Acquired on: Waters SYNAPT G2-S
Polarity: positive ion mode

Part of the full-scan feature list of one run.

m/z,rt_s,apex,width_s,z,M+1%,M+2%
252.972,38,3.1e3,5,-,-,-
265.113,38,2.9e3,7,-,-,-
101.060,38,2.2e3,6,-,-,-
115.050,38,2.1e3,7,-,-,-
261.145,38,1.7e3,5,-,-,-
274.103,38,1.2e3,5,-,-,-
426.063,38,1.1e3,5,-,-,-
158.028,38,9.1e2,5,-,-,-
236.998,38,8.9e2,5,-,-,-
200.128,38,6.6e2,7,-,-,-
314.123,39,6.0e3,4,-,-,-
341.046,39,5.9e3,4,-,-,-
218.102,39,7.5e2,11,-,-,-
213.087,40,7.4e3,5,-,-,-
154.098,40,6.8e3,3,-,-,-
248.112,40,5.4e3,5,-,-,-
429.078,40,5.0e3,4,-,-,-
171.076,40,4.9e3,5,-,-,-
231.170,40,4.7e3,6,-,-,-
302.086,40,4.7e3,10,-,-,-
1029.287,40,3.1e3,4,-,-,-
253.079,40,2.4e3,3,-,-,-
258.096,40,2.2e3,9,-,-,-
409.074,40,2.0e3,4,-,-,-
195.076,40,2.0e3,5,-,-,-
413.105,40,2.0e3,4,-,-,-
273.155,40,1.8e3,4,-,-,-
139.097,40,1.8e3,6,-,-,-
244.092,40,1.7e3,4,-,-,-
241.080,40,1.6e3,10,-,-,-
127.087,40,1.6e3,10,-,-,-
214.070,40,1.5e3,7,-,-,-
256.092,40,1.4e3,5,-,-,-
247.129,40,1.3e3,7,-,-,-
160.060,40,1.3e3,6,-,-,-
324.095,40,8.7e2,8,-,-,-
363.067,40,7.1e2,9,-,-,-
246.104,40,5.6e2,6,-,-,-
330.058,41,3.4e3,4,-,-,-
314.084,41,3.1e3,5,1,14,-
305.133,41,3.0e3,3,-,-,-
513.121,41,2.2e3,3,-,-,-
241.031,41,2.0e3,5,-,-,-
238.071,41,1.7e3,5,-,-,-
391.025,41,1.5e3,6,-,-,-
422.164,41,1.4e3,8,-,-,-
395.095,41,1.0e3,7,-,-,-
286.091,41,9.9e2,7,-,-,-
275.072,41,9.3e2,9,-,-,-
302.134,41,7.4e2,13,-,-,-
274.090,41,6.6e2,16,-,-,-
191.045,42,6.4e3,3,-,-,-
128.082,42,6.4e3,4,-,-,-
258.108,42,6.4e3,4,-,-,-
337.088,42,6.2e3,4,-,-,-
269.124,42,6.1e3,4,-,-,-
104.070,42,5.5e3,3,-,-,-
189.123,42,4.9e3,4,-,-,-
155.045,42,4.6e3,3,-,-,-
157.097,42,4.6e3,3,-,-,-
269.074,42,4.0e3,4,-,-,-
283.041,42,3.8e3,7,-,-,-
364.062,42,3.5e3,5,-,-,-
185.092,42,3.4e3,5,-,-,-
175.119,42,2.6e3,4,-,-,-
111.055,42,2.2e3,3,-,-,-
196.108,42,1.2e3,5,-,-,-
408.051,42,1.1e3,4,-,-,-
178.085,42,9.2e2,6,-,-,-
190.107,42,8.8e2,12,-,-,-
148.041,42,7.7e2,13,-,-,-
251.113,42,6.4e2,13,-,-,-
155.082,43,6.9e3,6,-,-,-
348.069,43,6.6e3,6,-,-,-
330.118,43,6.5e3,3,1,18,-
168.065,43,5.5e3,3,-,-,-
223.107,43,5.3e3,5,1,12,-
145.049,43,5.2e3,5,-,-,-
351.157,43,4.9e3,5,-,-,-
142.086,43,4.6e3,4,-,-,-
331.160,43,4.6e3,3,-,-,-
141.066,43,4.6e3,4,-,-,-
172.097,43,3.6e3,5,-,-,-
219.133,43,3.5e3,5,-,-,-
112.051,43,3.4e3,7,-,-,-
152.071,43,3.3e3,4,-,-,-
216.123,43,3.3e3,4,-,-,-
242.113,43,3.0e3,3,-,-,-
156.102,43,2.8e3,4,-,-,-
154.086,43,2.7e3,4,-,-,-
280.138,43,2.6e3,4,-,-,-
112.112,43,2.6e3,4,-,-,-
276.107,43,2.4e3,8,-,-,-
140.107,43,2.2e3,5,-,-,-
186.112,43,2.2e3,5,-,-,-
375.149,43,2.0e3,7,-,-,-
154.050,43,2.0e3,3,-,-,-
291.104,43,1.8e3,6,-,-,-
275.159,43,1.5e3,4,-,-,-
166.087,43,1.5e3,4,-,-,-
288.107,43,1.3e3,7,-,-,-
268.129,43,8.7e2,6,-,-,-
315.154,43,6.6e2,9,-,-,-
240.086,43,6.2e2,7,-,-,-
289.139,43,4.5e2,8,-,-,-
424.180,44,6.3e3,4,-,-,-
138.055,44,5.6e3,4,-,-,-
244.118,44,4.7e3,4,-,-,-
144.066,44,4.6e3,5,-,-,-
144.113,44,4.3e3,4,-,-,-
442.191,44,3.3e3,4,-,-,-
381.116,44,1.6e3,6,-,-,-
453.125,44,1.6e3,6,-,-,-
319.160,44,1.5e3,11,-,-,-
259.078,44,1.3e3,7,-,-,-
329.141,44,1.3e3,5,-,-,-
365.142,44,1.2e3,4,-,-,-
178.097,44,1.0e3,4,-,-,-
234.133,44,9.4e2,7,-,-,-
168.077,44,8.2e2,9,-,-,-
271.129,44,7.0e2,10,-,-,-
203.103,44,6.7e2,13,-,-,-
214.106,44,6.0e2,4,-,-,-
260.161,44,4.5e2,5,-,-,-
112.039,45,2.7e3,5,-,-,-
303.156,45,2.5e3,8,-,-,-
196.072,45,2.4e3,4,-,-,-
272.113,45,1.5e3,7,-,-,-
188.092,45,1.4e3,16,-,-,-
146.081,45,1.3e3,9,-,-,-
226.069,45,1.1e3,12,-,-,-
252.097,45,5.9e2,8,-,-,-
241.129,46,6.0e3,7,-,-,-
122.060,46,5.6e3,5,-,-,-
136.062,46,4.0e3,4,-,-,-
169.061,46,3.9e3,4,-,-,-
345.176,46,3.4e3,3,-,-,-
190.071,46,3.2e3,4,-,-,-
124.076,46,2.9e3,4,-,-,-
179.118,46,2.8e3,5,-,-,-
162.058,46,2.7e3,4,-,-,-
102.055,46,2.7e3,5,-,-,-
533.219,46,2.6e3,3,-,-,-
208.063,46,2.1e3,6,-,-,-
148.061,46,2.0e3,6,-,-,-
172.060,46,1.9e3,6,-,-,-
246.108,46,1.6e3,7,-,-,-
288.202,46,1.5e3,4,-,-,-
256.118,46,1.4e3,7,-,-,-
244.130,46,1.0e3,6,-,-,-
290.123,47,6.0e3,7,-,-,-
227.102,47,3.5e3,13,-,-,-
135.005,47,2.5e3,4,-,-,-
137.060,47,1.5e3,9,-,-,-
199.021,47,1.4e3,5,-,-,-
225.090,47,1.2e3,7,-,-,-
242.102,47,1.0e3,9,-,-,-
326.091,47,1.0e3,8,-,-,-
134.060,47,1.0e3,8,-,-,-
246.042,47,9.2e2,8,-,-,-
132.065,47,4.4e2,8,-,-,-
210.112,48,7.4e3,5,-,-,-
312.110,48,6.9e3,5,-,-,-
469.105,48,6.7e3,4,-,-,-
459.088,48,6.2e3,5,-,-,-
274.103,48,5.5e3,5,-,-,-
113.071,48,5.0e3,3,-,-,-
201.087,48,4.9e3,3,-,-,-
224.092,48,4.6e3,7,-,-,-
443.115,48,4.1e3,5,-,-,-
115.087,48,3.1e3,5,-,-,-
180.102,48,2.8e3,6,-,-,-
218.113,48,2.7e3,5,-,-,-
220.129,48,2.3e3,6,-,-,-
316.103,48,1.7e3,5,-,-,-
183.075,48,1.6e3,8,-,-,-
246.096,48,1.4e3,6,-,-,-
303.119,48,1.2e3,6,-,-,-
174.124,48,1.1e3,5,-,-,-
387.195,48,8.2e2,9,-,-,-
257.096,48,7.5e2,9,-,-,-
308.079,48,6.0e2,10,-,-,-
158.129,49,7.6e3,6,-,-,-
233.113,49,5.3e3,6,-,-,-
112.087,49,4.5e3,7,-,-,-
184.060,49,3.7e3,7,-,-,-
430.197,49,3.7e3,5,-,-,-
203.139,49,3.3e3,7,-,-,-
370.073,49,3.1e3,4,-,-,-
171.113,49,2.8e3,5,-,-,-
135.029,49,2.5e3,9,-,-,-
185.128,49,2.4e3,7,-,-,-
199.108,49,2.4e3,5,-,-,-
179.080,49,2.3e3,9,-,-,-
319.096,49,2.0e3,7,-,-,-
180.088,49,1.9e3,8,-,-,-
295.127,49,9.7e2,12,-,-,-
136.040,49,9.0e2,7,-,-,-
184.097,49,8.0e2,15,-,-,-
223.070,49,6.7e2,9,-,-,-
167.118,49,6.6e2,7,-,-,-
229.067,49,3.8e2,9,-,-,-
200.037,51,6.2e3,5,-,-,-
218.048,51,5.8e3,4,-,-,-
124.040,51,5.1e3,4,-,-,-
162.056,51,4.3e3,5,-,-,-
304.149,51,4.2e3,5,-,-,-
261.144,51,4.2e3,8,-,-,-
617.240,51,4.1e3,6,-,-,-
217.118,51,4.0e3,6,-,-,-
208.062,51,3.6e3,12,-,-,-
168.113,51,3.5e3,6,-,-,-
166.049,51,3.0e3,5,-,-,-
253.081,51,2.5e3,8,-,-,-
243.097,51,2.3e3,6,-,-,-
288.119,51,2.0e3,10,-,-,-
189.123,51,1.8e3,5,-,-,-
258.080,51,1.6e3,5,-,-,-
228.069,51,1.4e3,7,-,-,-
204.086,51,1.3e3,6,-,-,-
140.034,51,1.0e3,7,-,-,-
359.156,51,8.2e2,8,-,-,-
300.118,51,7.3e2,17,-,-,-
325.139,51,5.3e2,8,-,-,-
192.066,51,5.0e2,8,-,-,-
230.137,51,2.9e2,7,-,-,-
326.123,52,6.3e3,6,-,-,-
399.068,52,6.0e3,5,1,20,-
245.149,52,4.7e3,5,-,-,-
383.094,52,4.7e3,5,-,-,-
167.071,52,4.3e3,6,-,-,-
180.052,52,3.4e3,6,-,-,-
138.092,52,3.3e3,5,-,-,-
284.024,52,2.8e3,8,-,-,-
253.118,52,2.3e3,5,-,-,-
223.108,52,2.0e3,7,-,-,-
306.154,52,1.3e3,7,-,-,-
212.092,52,1.2e3,8,-,-,-
197.128,52,6.8e2,9,-,-,-
149.061,52,6.8e2,12,-,-,-
198.113,52,6.0e2,17,-,-,-
206.047,52,4.3e2,11,-,-,-
220.082,53,3.1e3,5,-,-,-
164.057,53,2.6e3,5,-,-,-
354.078,53,2.2e3,6,-,-,-
225.086,53,2.2e3,11,-,-,-
370.053,53,2.1e3,5,1,37,-
156.981,53,2.0e3,4,-,-,-
100.076,53,1.8e3,7,-,-,-
347.155,53,1.7e3,4,-,-,-
332.096,53,1.6e3,5,-,-,-
143.082,53,1.3e3,6,-,-,-
178.048,53,1.3e3,7,-,-,-
350.181,53,1.1e3,8,-,-,-
308.113,53,8.3e2,6,-,-,-
194.066,53,8.3e2,5,-,-,-
260.075,53,6.7e2,4,-,-,-
210.087,53,6.0e2,6,-,-,-
224.103,53,5.6e2,11,-,-,-
208.097,53,4.5e2,11,-,-,-
243.134,53,4.1e2,9,-,-,-
177.102,54,6.8e3,4,-,-,-
398.068,54,2.3e3,4,-,-,-
197.092,54,2.3e3,4,-,-,-
226.107,54,1.9e3,4,-,-,-
329.142,54,1.8e3,6,-,-,-
143.034,54,1.5e3,4,-,-,-
212.103,54,1.4e3,5,-,-,-
237.123,54,8.3e2,11,-,-,-
160.076,55,5.9e3,3,-,-,-
315.166,55,4.3e3,3,-,-,-
191.037,55,4.1e3,5,-,-,-
269.111,55,3.6e3,3,-,-,-
187.108,55,3.5e3,4,-,-,-
119.016,55,3.1e3,4,-,-,-
180.102,55,2.9e3,5,-,-,-
122.025,55,2.8e3,10,-,-,-
113.024,55,2.6e3,5,-,-,-
169.097,55,2.6e3,6,-,-,-
134.081,55,2.2e3,5,-,-,-
329.146,55,2.1e3,6,-,-,-
145.050,55,2.0e3,4,-,-,-
124.076,55,1.9e3,8,-,-,-
223.020,55,1.9e3,5,-,-,-
139.087,55,1.3e3,3,-,-,-
195.025,55,1.2e3,5,-,-,-
163.050,55,1.0e3,5,-,-,-
176.092,55,1.0e3,6,-,-,-
230.046,55,6.7e2,5,-,-,-
123.092,55,4.6e2,7,-,-,-
375.117,55,4.4e2,4,-,-,-
256.092,56,5.7e3,5,-,-,-
286.139,56,3.9e3,4,-,-,-
421.083,56,3.9e3,6,-,-,-
183.113,56,3.1e3,4,-,-,-
158.081,56,2.2e3,6,-,-,-
506.186,56,1.6e3,4,-,-,-
227.139,56,1.6e3,7,-,-,-
488.175,56,1.6e3,4,-,-,-
259.075,56,1.5e3,5,-,-,-
242.065,56,1.4e3,4,-,-,-
162.077,56,1.3e3,5,-,-,-
327.066,56,1.1e3,7,-,-,-
260.160,56,1.0e3,6,-,-,-
605.168,56,9.7e2,6,-,-,-
621.142,56,9.4e2,6,-,-,-
198.123,56,8.4e2,6,-,-,-
310.100,56,8.4e2,4,-,-,-
244.129,56,7.8e2,4,-,-,-
245.161,57,7.6e3,3,-,-,-
163.061,57,4.5e3,6,-,-,-
278.124,57,4.0e3,6,-,-,-
228.085,57,2.0e3,6,-,-,-
416.154,57,1.8e3,5,-,-,-
110.060,57,1.6e3,4,-,-,-
610.199,57,1.3e3,4,-,-,-
165.102,57,1.1e3,15,-,-,-
256.118,57,1.1e3,5,-,-,-
190.106,57,8.4e2,6,-,-,-
355.062,57,6.8e2,11,-,-,-
266.089,57,5.4e2,8,-,-,-
616.761,57,5.2e2,4,-,-,-
370.172,58,3.7e3,4,-,-,-
226.118,58,2.8e3,7,1,15,-
306.148,58,2.8e3,3,-,-,-
515.208,58,1.8e3,3,-,-,-
178.950,58,1.6e3,5,-,-,-
154.050,58,1.5e3,5,-,-,-
196.097,58,1.3e3,6,-,-,-
296.080,58,1.0e3,4,-,-,-
241.129,58,7.6e2,6,-,-,-
243.043,58,7.2e2,17,-,-,-
228.135,58,6.9e2,5,-,-,-
268.995,58,6.7e2,6,-,-,-
166.051,58,6.1e2,12,-,-,-
266.067,58,4.4e2,6,-,-,-
312.154,58,3.8e2,8,-,-,-
131.090,58,3.4e2,8,-,-,-
112.051,59,7.2e3,3,-,-,-
283.139,59,6.8e3,3,-,-,-
229.118,59,4.5e3,7,-,-,-
198.075,59,3.2e3,4,-,-,-
258.108,59,2.9e3,5,-,-,-
547.104,59,2.7e3,3,-,-,-
211.107,59,2.3e3,4,-,-,-
178.097,59,1.7e3,4,-,-,-
142.050,59,1.7e3,4,-,-,-
199.057,59,1.6e3,5,-,-,-
207.113,59,1.0e3,5,-,-,-
185.092,60,3.7e3,5,-,-,-
303.992,60,3.5e3,3,-,-,-
132.102,60,3.3e3,3,-,-,-
423.089,60,3.0e3,3,-,-,-
215.139,60,2.9e3,4,-,-,-
343.063,60,2.6e3,6,-,-,-
357.921,60,2.6e3,3,-,-,-
167.081,60,2.4e3,4,-,-,-
194.081,60,2.1e3,4,-,-,-
149.071,60,2.1e3,4,-,-,-
311.135,60,1.9e3,4,-,-,-
359.037,60,1.8e3,6,-,-,-
341.947,60,1.7e3,3,-,-,-
270.095,60,1.5e3,4,-,-,-
389.165,60,1.5e3,5,-,-,-
206.102,60,1.2e3,7,-,-,-
321.081,60,1.1e3,5,-,-,-
196.058,60,9.7e2,3,-,-,-
269.160,60,9.2e2,5,-,-,-
375.023,60,7.6e2,4,-,-,-
200.932,60,6.6e2,6,-,-,-
288.105,60,6.5e2,15,-,-,-
160.133,60,4.3e2,8,-,-,-
313.052,60,4.0e2,5,-,-,-
172.097,61,7.5e3,6,-,-,-
126.091,61,5.6e3,5,-,-,-
223.144,61,3.5e3,3,-,-,-
225.123,61,3.3e3,5,-,-,-
305.089,61,2.7e3,3,-,-,-
289.115,61,2.4e3,3,-,-,-
249.123,61,2.3e3,3,-,-,-
210.076,61,2.3e3,5,-,-,-
429.078,61,2.1e3,3,-,-,-
311.124,61,2.0e3,5,-,-,-
282.133,61,1.7e3,5,-,-,-
188.092,61,1.5e3,4,-,-,-
179.118,61,1.3e3,7,-,-,-
348.051,61,1.1e3,10,-,-,-
229.031,61,1.1e3,3,-,-,-
300.144,61,9.4e2,4,-,-,-
128.107,61,8.7e2,4,-,-,-
367.170,61,7.5e2,6,-,-,-
140.034,61,7.2e2,7,-,-,-
156.113,61,4.5e2,5,-,-,-
364.065,61,4.1e2,5,-,-,-
184.096,61,4.1e2,14,-,-,-
338.087,61,3.8e2,9,-,-,-
273.897,61,3.1e2,9,-,-,-
146.060,62,4.7e3,4,-,-,-
237.087,62,2.9e3,3,-,-,-
402.143,62,2.9e3,4,-,-,-
